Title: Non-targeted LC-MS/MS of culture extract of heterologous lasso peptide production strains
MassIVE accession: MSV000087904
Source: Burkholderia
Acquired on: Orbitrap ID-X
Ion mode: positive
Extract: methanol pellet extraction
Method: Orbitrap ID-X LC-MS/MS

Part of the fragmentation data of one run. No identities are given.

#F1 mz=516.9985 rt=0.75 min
strong (>30%): 177.0612
medium (5-30%): 244.9248 313.0368 108.9485 176.9365 245.0488 90.9764 226.9521
weak (<5%): 158.9638 242.9265 106.9503 174.9382 344.6816

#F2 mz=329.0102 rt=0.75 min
strong (>30%): 193.0352 124.9225
medium (5-30%): 177.0618 122.9247 145.8288 87.9187 65.0256

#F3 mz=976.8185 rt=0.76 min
strong (>30%): 332.8433 264.8556 468.8183 536.8054 348.8169 400.8317 196.8680 552.7798 316.8693 226.9514 212.8421 122.9241 484.7912
medium (5-30%): 248.8819 416.8048 384.8579 604.7915 452.8452 620.7669 520.8314 280.8303 242.9258 588.8181 158.9637 430.9135 362.9252 258.8992 688.7556 124.9221 568.7564 180.8946 228.9565 432.9181 190.9116 436.8714 572.8473

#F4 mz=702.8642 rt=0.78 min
strong (>30%): 504.7495 226.9555 502.7493 520.7250
medium (5-30%): 588.7142 158.9666 486.7726 572.7376 90.9780 122.9260 542.7080 362.9339 344.8318 434.8047 484.7379 212.8543 488.7733 366.8168 362.8008 368.8096 346.8282 430.7929 414.8207 526.7280 610.6966 418.8332 436.8018 560.7134 384.8269 570.7460 386.8229
weak (<5%): 544.7435 452.7677 143.0345 257.7240 90.0529

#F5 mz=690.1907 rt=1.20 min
strong (>30%): 414.1094
medium (5-30%): 254.0229 457.1269 366.0870 383.0887 297.0289 616.1909 311.0824 413.1029 357.1105 272.0331 283.0860 256.0752 252.0080 214.0258 309.0663 238.0644 268.0747 337.0621
weak (<5%): 453.2430 339.0134 270.0185 266.0588 368.1010 295.0511 240.0069 305.0704 427.1149 240.0799 138.9250 285.0722 318.2375 405.2875 187.0182 266.0215 83.0361

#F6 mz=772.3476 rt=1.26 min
strong (>30%): 623.3014
medium (5-30%): 465.2321 334.2106 605.2969 772.3516 535.1956 150.0548 159.0778
weak (<5%): 219.0619 89.1072 88.1001

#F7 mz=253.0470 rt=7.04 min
strong (>30%): 207.9905 179.9953
medium (5-30%): 58.0654 136.0224 130.8788
weak (<5%): 86.0607

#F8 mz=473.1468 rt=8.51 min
strong (>30%): 473.1479 409.1769
medium (5-30%): 425.3890 355.4343 80.8708

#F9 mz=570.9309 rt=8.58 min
strong (>30%): 316.9297 88.0214
medium (5-30%): 334.9399 89.0597
weak (<5%): 357.9557 133.0859 371.2291

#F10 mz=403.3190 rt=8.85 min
strong (>30%): 115.0873 70.0655
medium (5-30%): 116.0713
weak (<5%): 141.0669 403.3215 174.0776 385.3106 133.0982 97.0766 113.0717 173.0936 71.0495 125.0718 349.2889 95.0861 128.0714 98.0606 386.2946 159.0776

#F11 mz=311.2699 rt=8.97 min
strong (>30%): 311.2704 209.1175
medium (5-30%): 143.0815 237.1128 153.0542
weak (<5%): 108.1448

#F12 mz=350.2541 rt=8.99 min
strong (>30%): 171.1212 133.1051 115.0944 143.0896 105.0735
medium (5-30%): 87.0628 135.0843 109.0319 91.0215 156.1210 77.0419 107.0525 117.0734
weak (<5%): 144.1217 62.9904 75.0261 89.0419 137.1459 61.0103

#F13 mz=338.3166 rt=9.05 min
strong (>30%): 254.2486 338.3180
medium (5-30%): 72.0442
weak (<5%): 254.2762 86.0598

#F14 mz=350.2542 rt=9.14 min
strong (>30%): 171.1200 133.1042 115.0937 143.0886 105.0729
medium (5-30%): 87.0624 135.0834 91.0209 109.0314 156.1206 117.0725 107.0520 218.1576 75.0258
weak (<5%): 134.0996 103.0572 93.0369 290.1001 86.0604

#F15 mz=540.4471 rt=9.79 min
strong (>30%): 89.0602 133.0868 327.2047
medium (5-30%): 177.1137 197.1916
weak (<5%): 87.0443 239.1506 283.1785 221.1395 239.1241 83.0225

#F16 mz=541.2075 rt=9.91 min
strong (>30%): 302.9778 313.2740 246.9514 228.9408 89.0594
medium (5-30%): 284.9677 133.0855 266.9566 270.9522 328.2052 327.2017 254.9562 541.2090 90.0629 214.9247 134.0892 467.1730 210.9308 294.9877 523.2028
weak (<5%): 95.0853 197.1898 198.1940 87.0434 190.9247 283.2024 232.9357 239.1483 374.7080 71.0850 408.7521

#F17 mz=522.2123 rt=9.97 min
strong (>30%): 271.9830 215.9566
medium (5-30%): 213.9410 325.2738 228.9406 461.1590 321.0030 269.9673 253.9722 522.2115 335.0183
weak (<5%): 209.0834 195.0676 181.0520 241.9725 306.9878 292.9718 223.9614 223.0991 377.0658 294.9880 325.1677 239.9563 279.1622 277.1465 349.0345 391.0782 167.0362 293.9796 252.9771 95.0855 185.0104 199.0264 210.9300 197.9464 363.0505

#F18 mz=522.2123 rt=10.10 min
strong (>30%): 271.9832 215.9568
medium (5-30%): 461.1592 228.9410 213.9412 321.0034 335.0186 195.0679 269.9675 306.9882 209.0838
weak (<5%): 522.2107 293.9805 181.0522 279.1621 223.0992 253.9725 377.0668 294.9892 391.0822 292.9721 349.0341 325.2733 313.0092 251.9563 167.0368 231.9515 241.9724 246.9507 363.0500 277.1466 284.9671 307.9942 252.9771 368.2088 289.9941

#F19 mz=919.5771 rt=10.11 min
strong (>30%): 313.2732 325.2732
medium (5-30%): 466.2914 454.2918 448.2816
weak (<5%): 294.2788 257.2469 405.2397 95.0851 282.2789 155.0098 109.1007

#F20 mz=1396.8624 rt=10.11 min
strong (>30%): 325.2733 466.2914
medium (5-30%): 448.2815 294.2791 405.2402
weak (<5%): 251.2365 155.0100 216.0631 198.0524

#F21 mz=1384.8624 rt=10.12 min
strong (>30%): 313.2737 325.2735 466.2917
medium (5-30%): 454.2920 448.2818
weak (<5%): 294.2794 405.2393 155.0100 251.2366 216.0631 198.0520 454.3644 257.2458

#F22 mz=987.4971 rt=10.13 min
strong (>30%): 461.1591 271.9827 522.2112 325.2735 865.3882 215.9564 602.1772
medium (5-30%): 351.9484 908.4299 335.0187 338.9645 321.0037 391.0810 645.2192 228.9400 258.9985 377.0660 306.9875 926.4400 195.0676 240.9881 279.1612 213.9404 295.9232 253.9716 349.0341 363.0499 209.0831
weak (<5%): 627.2154 269.9678 292.9722 293.9816 364.9344 969.4630 294.9891 181.0519

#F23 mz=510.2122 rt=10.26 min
strong (>30%): 271.9839 215.9572
medium (5-30%): 213.9414 269.9682 155.0104 369.3013 230.9369 228.9415 510.2132
weak (<5%): 253.9729 98.9839 241.9730 95.0854 89.0595 313.2745 81.0698 248.9472 211.2063 283.1758 185.9469 173.0211 133.0861 83.0855 469.1696 109.1013 268.9518 266.9572 197.9462 229.9461 192.9200 294.9875 198.9101

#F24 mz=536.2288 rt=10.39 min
strong (>30%): 271.9831 215.9568
medium (5-30%): 475.1741 228.9410 213.9410 181.0523 195.0677 349.0344 306.9872 294.9874 269.9669 321.0030 167.0364 363.0502 209.0838 335.0192 536.2263
weak (<5%): 253.9719 293.1781 293.9807 405.0968 223.0999 237.1157 391.0818 292.9719 291.1612 309.0026 289.1466 252.9770 280.9727 153.0212 266.9915 294.1852 339.1808 382.2260 377.0611

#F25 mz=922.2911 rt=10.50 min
strong (>30%): 355.0710 359.0296 285.0105 299.0629 371.1026
medium (5-30%): 429.0919 341.0194 281.0536 223.0643 268.9794 149.0451 445.1222 225.0426 344.9788 355.1181
weak (<5%): 167.0558 221.0855 281.0208 503.0971 737.0172 415.0327 227.0239 894.8066 157.0942

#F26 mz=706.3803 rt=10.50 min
strong (>30%): 565.5175 237.1165 209.1208
medium (5-30%): 293.1803 95.0868 81.0710 564.5188 563.5137 163.1145 89.0608 109.1027 313.2798 83.0867
weak (<5%): 379.1837 467.2363 135.1186 133.0875 633.3029 97.1024 411.1732 121.1027 96.0898 219.1039 181.0523 123.1182 110.1055 565.3823 85.1021 82.0741 295.2849 149.0614 239.2414 111.1174 294.2839 136.1217 93.0708

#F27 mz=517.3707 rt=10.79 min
strong (>30%): 517.3765
medium (5-30%): 474.2722 354.3119 120.9669 195.0046 456.2618
weak (<5%): 176.9939 473.2690 145.9987 353.3083 394.3060 164.0096 196.0081 349.1871 81.0702 95.0860 455.2604 376.2956 83.0860 89.0598

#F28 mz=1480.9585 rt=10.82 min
strong (>30%): 353.3045 494.3235
medium (5-30%): 476.3130 322.3102 433.2726
weak (<5%): 155.0099 279.2689 216.0630 198.0524

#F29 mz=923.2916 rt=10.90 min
strong (>30%): 355.0698 356.0705 359.0282 285.0102 299.0622
medium (5-30%): 360.0287 133.0859 371.1009 281.0517 341.0184 430.0892 300.0630 429.0890 286.0107 372.1020 149.0448 223.0637 268.9785 342.0184 225.0433 445.1201 446.1190 282.0520 167.0551
weak (<5%): 269.9792 373.0804 177.1121 224.0659 724.4380 324.9876 226.0444 344.9782 221.0848 221.1385 239.0956 227.0219

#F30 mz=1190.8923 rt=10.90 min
strong (>30%): 697.5716
medium (5-30%): 115.0861 349.2846 385.3068 367.2954
weak (<5%): 116.0703 339.3006 679.5611 350.2693 368.2792 403.3182 235.2054 159.0758 141.0655 133.0967 331.2736 661.5540 321.2894

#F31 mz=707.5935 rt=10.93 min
strong (>30%): 115.0883 377.3242
medium (5-30%): 395.3350 378.3082 116.0723 359.3124
weak (<5%): 159.0792 133.0995 566.5211 141.0681 81.0710 95.0869 331.3174 413.3465 263.2415 97.0775 109.1028 335.3116 377.2642 391.3400 113.0727

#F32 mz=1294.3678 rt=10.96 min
strong (>30%): 355.0698 359.0283 285.0102 299.0623 356.0704
medium (5-30%): 429.0893 357.0681 360.0289 281.0513 371.1020 149.0447 268.9789 341.0189 225.0429 300.0638 286.0114 361.0267 430.0900 431.0869 221.0842 287.0078 301.0589 223.0634 167.0554 373.0934 342.0182 445.1203 239.0954 415.0353 372.1006 227.0217 282.0531 324.9864 344.9758 447.1201 681.5754

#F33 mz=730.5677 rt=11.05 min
strong (>30%): 89.0609 133.0880 589.5306
medium (5-30%): 503.3153 177.1151 87.0453 95.0868 221.1424
weak (<5%): 109.1029 121.1027 135.1184 137.0703 97.1019 459.2832 90.0638 83.0864 134.0906 309.1969 175.0988 131.0715 327.2024 283.1794 265.1676 123.1187 107.0874 265.2548 149.1343 371.2329 672.5345 239.1563 616.5215 294.2843 403.7087 93.0706 223.1543

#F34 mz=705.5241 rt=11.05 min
strong (>30%): 564.5184 89.0609
medium (5-30%): 133.0880 95.0869 134.0915 90.0644 81.0710 563.5146 109.1028 137.0708 506.3236 83.0867 505.3215
weak (<5%): 87.0452 135.0927 91.0653 97.1025 121.1033 135.1189 177.1154 178.1191 295.2886 96.0904 564.3640 123.1186 504.3113 149.1340 294.2811 137.1346 85.1023 93.0710 138.0736 88.0484 84.0895 325.2803 326.2819

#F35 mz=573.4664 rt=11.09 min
strong (>30%): 89.0593 133.0854 90.0626
medium (5-30%): 373.2332 134.0889 374.2359 135.0902 91.0636 372.2308 177.1118 178.1154
weak (<5%): 87.0435 179.1168 136.0933 329.2061 285.1813 92.0669 371.2274 330.2104 328.2055 284.1788 286.1833 221.1388 573.4650 222.1431 283.1768 240.1534 88.0473

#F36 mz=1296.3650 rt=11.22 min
strong (>30%): 355.0691 359.0278 285.0096 299.0616 356.0701 429.0890
medium (5-30%): 357.0672 149.0441 281.0510 371.1013 341.0178 360.0280 225.0425 268.9782 300.0621 361.0255 431.0877 430.0894 286.0099 221.0840 301.0594 223.0631 372.1020 167.0547 287.0075 445.1204 342.0175 373.0940 282.0518 415.0371 239.0942 344.9772 324.9857
weak (<5%): 227.0212 303.0210 269.9783

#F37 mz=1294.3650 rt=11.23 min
strong (>30%): 355.0695 359.0281 285.0098 299.0619 429.0887
medium (5-30%): 371.1012 149.0444 341.0178 281.0514 268.9785 225.0428 221.0842 415.0367 223.0634 167.0550 445.1202 344.9770 239.0948
weak (<5%): 324.9857 503.1060 283.0308 227.0222 373.0822 342.9955 303.0209 418.9973 297.0806 295.1023 266.9989 339.0383 341.0601 359.0803 513.6068 299.0213

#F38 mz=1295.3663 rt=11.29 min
strong (>30%): 355.0700 285.0099 359.0287 299.0621 356.0708 429.0903
medium (5-30%): 357.0682 281.0513 149.0442 360.0293 341.0179 268.9786 371.1023 286.0104 361.0254 225.0427 300.0623 430.0910 431.0897 223.0633 301.0597 221.0841 287.0087 167.0548 372.1035 445.1207 239.0948 373.0951 415.0383 343.0143 342.0175
weak (<5%): 344.9776 282.0518 324.9860 226.0420 269.9781

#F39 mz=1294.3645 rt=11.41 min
strong (>30%): 355.0690 359.0275 285.0098 299.0618 429.0880
medium (5-30%): 341.0178 281.0514 371.1008 149.0448 268.9784 225.0428 223.0636 221.0846 415.0361 445.1195 239.0948 324.9865 344.9756 167.0551
weak (<5%): 227.0217 373.0819 303.0197 503.1054 283.0311 297.0826 342.9962 267.0002 357.0470 698.7556 207.0344

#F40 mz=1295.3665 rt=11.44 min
strong (>30%): 355.0695 359.0282 285.0102 299.0620 356.0703
medium (5-30%): 429.0883 357.0675 149.0444 371.1010 281.0515 341.0179 286.0100 360.0289 225.0424 268.9782 300.0627 430.0882 361.0262 431.0877 221.0843 287.0073 223.0631 372.1028 301.0593 167.0553 445.1200 342.0183 239.0951 282.0522 324.9856 373.0918
weak (<5%): 415.0354 343.0113 227.0217 446.1214 269.9803
